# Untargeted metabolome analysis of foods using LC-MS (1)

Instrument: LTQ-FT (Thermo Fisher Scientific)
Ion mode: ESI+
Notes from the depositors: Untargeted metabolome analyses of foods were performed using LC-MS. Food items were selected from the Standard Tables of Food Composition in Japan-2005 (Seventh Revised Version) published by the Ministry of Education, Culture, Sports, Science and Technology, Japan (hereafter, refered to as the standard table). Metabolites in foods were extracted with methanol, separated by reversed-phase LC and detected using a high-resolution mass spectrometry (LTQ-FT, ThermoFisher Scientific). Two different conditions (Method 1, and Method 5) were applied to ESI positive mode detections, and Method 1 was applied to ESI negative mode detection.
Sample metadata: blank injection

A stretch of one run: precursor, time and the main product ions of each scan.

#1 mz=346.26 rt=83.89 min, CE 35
# > 50 %
328.22 / 329.24
# 20–50 %
123.08 / 175.15 / 182.89 / 222.98 / 251.46 / 293.19 / 297.14
# 5–20 %
152.87 / 159.11 / 216.98 / 227.09 / 275.62

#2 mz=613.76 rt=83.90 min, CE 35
# > 50 %
558.28 / 596.48

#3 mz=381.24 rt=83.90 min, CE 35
# > 50 %
363.22
# 5–20 %
331.32 / 342.07 / 345.56
# ≤ 5 %
339.61

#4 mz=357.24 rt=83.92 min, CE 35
# > 50 %
341.27
# 20–50 %
251.34
# 5–20 %
104.83 / 313.39 / 323.25 / 341.92
# ≤ 5 %
310.24

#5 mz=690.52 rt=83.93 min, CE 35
# > 50 %
333.50

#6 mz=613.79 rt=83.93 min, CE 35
# > 50 %
542.97
# 20–50 %
367.21 / 596.52

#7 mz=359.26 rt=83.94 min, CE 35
# > 50 %
341.32
# 20–50 %
247.24
# 5–20 %
251.41 / 265.41 / 323.67
# ≤ 5 %
135.04

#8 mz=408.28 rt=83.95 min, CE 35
# > 50 %
257.53
# 20–50 %
139.02 / 157.21 / 266.00 / 390.37
# 5–20 %
146.95 / 191.99 / 203.08 / 391.02

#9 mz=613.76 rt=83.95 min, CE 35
# > 50 %
385.52 / 568.47 / 582.58 / 596.19
# 5–20 %
416.24 / 521.33 / 597.51

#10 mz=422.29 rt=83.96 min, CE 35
# > 50 %
373.32 / 405.20
# 20–50 %
285.35 / 326.96
# 5–20 %
295.25 / 310.26 / 337.13 / 357.19 / 380.84 / 404.18

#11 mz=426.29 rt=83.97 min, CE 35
# > 50 %
395.16 / 408.06
# 20–50 %
204.93 / 270.57 / 390.16
# 5–20 %
129.06 / 175.13 / 210.90 / 269.95 / 312.26 / 313.07 / 345.46 / 355.90 / 390.97

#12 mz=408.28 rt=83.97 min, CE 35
# > 50 %
273.21 / 319.42 / 353.21 / 390.39
# 20–50 %
227.12 / 297.34 / 341.25 / 355.43 / 391.16
# 5–20 %
199.04 / 229.43 / 285.46 / 359.17

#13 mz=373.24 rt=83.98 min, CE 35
# > 50 %
355.33
# 5–20 %
165.22 / 189.12 / 229.09 / 279.43 / 283.32 / 299.45 / 356.31 / 364.27
# ≤ 5 %
144.61 / 205.51 / 261.37 / 265.58 / 319.35 / 332.00 / 337.57 / 352.60

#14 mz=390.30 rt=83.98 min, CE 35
# > 50 %
341.34
# 5–20 %
302.46 / 355.12 / 358.80
# ≤ 5 %
140.80 / 191.25 / 215.82 / 267.20 / 314.09

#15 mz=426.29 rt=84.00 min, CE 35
# > 50 %
408.17
# 20–50 %
281.63 / 332.62 / 385.10
# 5–20 %
326.12 / 376.33 / 381.87

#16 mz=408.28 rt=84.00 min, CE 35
# > 50 %
341.39 / 390.24
# 20–50 %
118.70 / 198.95 / 391.24
# 5–20 %
264.89

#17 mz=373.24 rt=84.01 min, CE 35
# > 50 %
324.17 / 355.25
# 20–50 %
131.11 / 311.24 / 336.83
# 5–20 %
146.00 / 255.36 / 277.41 / 279.33 / 308.64 / 356.41

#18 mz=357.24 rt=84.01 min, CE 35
# > 50 %
339.16
# 5–20 %
109.12 / 157.05 / 172.98 / 315.93 / 321.46 / 329.17 / 340.06
# ≤ 5 %
141.54

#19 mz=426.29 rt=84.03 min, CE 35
# > 50 %
408.12
# 20–50 %
266.27 / 326.17 / 410.46
# 5–20 %
395.13 / 397.95

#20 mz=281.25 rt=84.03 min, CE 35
# > 50 %
263.12
# 20–50 %
245.15
# 5–20 %
80.87 / 107.07 / 121.33 / 122.89 / 133.04 / 147.10 / 185.15 / 190.98 / 197.09 / 199.14 / 205.40 / 218.97 / 225.31 / 227.22 / 239.37 / 240.22

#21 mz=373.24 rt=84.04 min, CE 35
# > 50 %
355.10
# 20–50 %
356.33
# 5–20 %
161.16 / 185.10 / 195.07 / 201.07 / 229.29 / 271.24 / 279.28 / 281.11 / 311.42
# ≤ 5 %
173.07 / 190.31 / 261.17 / 315.23 / 337.19 / 358.12

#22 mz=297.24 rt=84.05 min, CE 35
# > 50 %
279.32
# 5–20 %
165.25 / 197.08 / 241.49 / 251.38 / 260.80 / 278.46
# ≤ 5 %
97.06 / 113.09 / 195.02 / 202.75

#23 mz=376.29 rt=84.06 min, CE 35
# > 50 %
341.28 / 345.02 / 358.58
# 20–50 %
238.99
# 5–20 %
257.06 / 291.23

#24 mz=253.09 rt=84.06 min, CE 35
# > 50 %
235.24
# 20–50 %
195.01 / 199.26 / 211.12 / 253.12
# 5–20 %
101.09 / 103.14 / 161.88 / 168.82 / 209.09 / 224.18

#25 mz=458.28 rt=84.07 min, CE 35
# > 50 %
207.18 / 422.62 / 427.16 / 439.39 / 440.14
# 20–50 %
124.61 / 267.06 / 297.26 / 394.96 / 404.20 / 409.05 / 412.11

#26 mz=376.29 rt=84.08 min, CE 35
# > 50 %
231.86 / 341.37 / 358.68
# 20–50 %
153.70 / 226.40 / 231.13 / 298.48
# 5–20 %
238.30 / 309.31 / 327.00 / 339.93 / 359.54

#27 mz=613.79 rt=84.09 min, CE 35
# > 50 %
497.66 / 553.36 / 596.48
# 20–50 %
427.25 / 595.42
# 5–20 %
360.70 / 371.58 / 467.44 / 508.15 / 525.03 / 597.26

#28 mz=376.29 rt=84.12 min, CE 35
# > 50 %
341.53 / 358.98
# 20–50 %
239.37 / 357.95

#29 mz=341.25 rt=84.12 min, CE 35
# > 50 %
325.23
# ≤ 5 %
150.99 / 198.12 / 262.29 / 307.35

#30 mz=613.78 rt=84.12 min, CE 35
# > 50 %
242.66 / 467.30 / 493.43 / 595.26
# 20–50 %
415.14 / 596.20
# 5–20 %
483.67 / 574.02

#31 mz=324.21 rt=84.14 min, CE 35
# > 50 %
268.25
# ≤ 5 %
212.24

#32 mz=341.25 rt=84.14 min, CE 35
# > 50 %
325.33
# 5–20 %
249.23 / 307.41
# ≤ 5 %
110.17 / 132.92 / 199.36

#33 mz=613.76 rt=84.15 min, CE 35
# > 50 %
313.08 / 346.20 / 596.17 / 611.08 / 613.85
# 20–50 %
344.35 / 499.61 / 525.23 / 597.50
# 5–20 %
194.89 / 478.14

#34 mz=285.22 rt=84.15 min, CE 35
# > 50 %
267.24
# 5–20 %
128.81 / 167.11 / 171.15 / 206.93 / 226.94

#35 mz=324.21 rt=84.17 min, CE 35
# > 50 %
268.22
# ≤ 5 %
198.05

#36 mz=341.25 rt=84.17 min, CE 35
# > 50 %
325.21
# ≤ 5 %
117.16 / 298.33 / 301.39 / 307.20 / 334.30

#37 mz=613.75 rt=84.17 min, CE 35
# > 50 %
197.13 / 287.14 / 567.48 / 592.24 / 596.43
# 20–50 %
333.00 / 482.29 / 511.51 / 520.36 / 595.61
# 5–20 %
405.38 / 417.22 / 425.27

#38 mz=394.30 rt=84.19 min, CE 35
# > 50 %
168.72 / 360.83 / 363.33 / 377.41
# 20–50 %
263.28 / 309.26 / 367.10 / 374.89

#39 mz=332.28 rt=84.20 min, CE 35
# > 50 %
314.43
# 20–50 %
168.95 / 197.36 / 221.03 / 243.37 / 251.03 / 255.23
# 5–20 %
208.93 / 222.81 / 224.19 / 226.64 / 295.83 / 310.02

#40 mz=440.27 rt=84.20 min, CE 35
# > 50 %
138.57 / 271.08 / 405.29 / 422.42 / 423.31
# 20–50 %
159.16 / 221.56 / 346.30 / 353.33 / 363.51 / 380.66 / 402.79
# 5–20 %
264.22

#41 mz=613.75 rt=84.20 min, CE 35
# > 50 %
253.37 / 516.77 / 541.60
# 20–50 %
320.09 / 595.09
# 5–20 %
459.38 / 508.33 / 563.16

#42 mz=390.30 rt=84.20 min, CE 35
# > 50 %
341.21
# 5–20 %
120.80 / 199.39 / 247.41 / 251.01 / 355.60 / 358.79 / 373.18
# ≤ 5 %
143.06 / 145.06 / 176.95 / 225.43 / 263.28 / 290.05 / 323.79 / 372.09

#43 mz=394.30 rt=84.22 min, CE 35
# > 50 %
270.91 / 323.27 / 341.34 / 373.59
# 20–50 %
148.87 / 197.96 / 217.27 / 307.11 / 336.28 / 376.26

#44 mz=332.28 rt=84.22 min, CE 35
# > 50 %
279.29
# 20–50 %
121.07 / 232.97
# 5–20 %
135.01 / 139.18 / 222.90 / 243.70 / 253.04

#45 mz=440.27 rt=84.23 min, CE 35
# > 50 %
330.17 / 377.62 / 416.31 / 422.12 / 423.24
# 20–50 %
190.70 / 235.17 / 241.09 / 315.38 / 328.80 / 370.45 / 405.09
# 5–20 %
209.83 / 223.22 / 255.93 / 289.01

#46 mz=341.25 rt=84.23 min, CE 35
# > 50 %
324.29
# 5–20 %
135.22 / 169.83 / 183.07 / 293.27 / 306.37 / 311.07
# ≤ 5 %
108.95 / 121.83 / 169.15 / 198.41 / 209.51 / 275.24 / 296.54

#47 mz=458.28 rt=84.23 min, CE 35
# > 50 %
412.96 / 427.67
# 20–50 %
198.88 / 369.32 / 411.45 / 440.16

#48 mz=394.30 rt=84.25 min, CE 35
# > 50 %
323.30 / 345.48 / 353.26 / 376.31
# 20–50 %
198.14 / 341.62 / 385.17

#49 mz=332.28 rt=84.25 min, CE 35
# > 50 %
279.31 / 313.92
# 20–50 %
232.04 / 265.13 / 297.12 / 314.91
# 5–20 %
82.04 / 207.37 / 223.15 / 283.06

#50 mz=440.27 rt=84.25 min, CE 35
# > 50 %
146.99 / 422.30
# 20–50 %
261.46 / 292.79 / 412.30 / 420.30 / 423.17
# 5–20 %
154.81 / 259.34 / 353.29 / 379.11 / 404.60

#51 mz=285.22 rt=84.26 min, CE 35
# > 50 %
267.17
# 5–20 %
146.98 / 155.24
# ≤ 5 %
104.99 / 109.10 / 112.03 / 126.88 / 153.20 / 165.07 / 169.21 / 171.23 / 197.30 / 210.88 / 249.33 / 257.11

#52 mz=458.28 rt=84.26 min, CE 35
# > 50 %
412.24 / 416.58 / 427.49
# 20–50 %
267.86 / 337.53 / 378.06 / 440.96
# 5–20 %
381.21

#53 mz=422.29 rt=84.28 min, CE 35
# > 50 %
355.64
# 20–50 %
179.49 / 209.20 / 342.61 / 364.27 / 372.93 / 391.37
# 5–20 %
212.92 / 225.11 / 309.59 / 358.72 / 386.30 / 387.27

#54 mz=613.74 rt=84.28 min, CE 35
# > 50 %
595.54
# 20–50 %
380.09 / 459.50
# 5–20 %
382.41

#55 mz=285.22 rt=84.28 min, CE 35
# > 50 %
267.22
# 5–20 %
159.29 / 207.08 / 239.10
# ≤ 5 %
201.08

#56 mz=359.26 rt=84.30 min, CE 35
# > 50 %
341.33
# 20–50 %
251.40
# 5–20 %
228.86 / 231.41 / 265.05 / 308.35 / 323.46 / 335.96
# ≤ 5 %
125.05 / 135.10 / 162.61 / 261.11 / 277.25 / 310.19 / 325.11 / 348.85

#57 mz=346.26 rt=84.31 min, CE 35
# > 50 %
235.02 / 293.26 / 328.12
# 20–50 %
168.98 / 198.08 / 253.24 / 275.26 / 279.60 / 309.54 / 326.65
# 5–20 %
170.87 / 181.22 / 209.42 / 213.17 / 216.93 / 223.12 / 250.21 / 251.21

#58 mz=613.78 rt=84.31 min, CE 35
# > 50 %
595.54
# 20–50 %
383.08 / 588.84
# 5–20 %
218.60 / 533.30

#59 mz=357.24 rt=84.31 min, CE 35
# > 50 %
339.30
# 5–20 %
150.95 / 197.20 / 213.10 / 253.15 / 270.40 / 281.45 / 303.23 / 313.15 / 321.79 / 325.61 / 333.70 / 340.31
# ≤ 5 %
144.94 / 169.01 / 170.95 / 259.06 / 321.19

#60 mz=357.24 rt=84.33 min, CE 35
# > 50 %
341.30
# 20–50 %
251.16
# 5–20 %
132.76 / 142.99 / 197.04 / 259.51 / 265.24 / 288.38 / 315.89 / 342.18 / 350.38
# ≤ 5 %
239.71 / 317.85
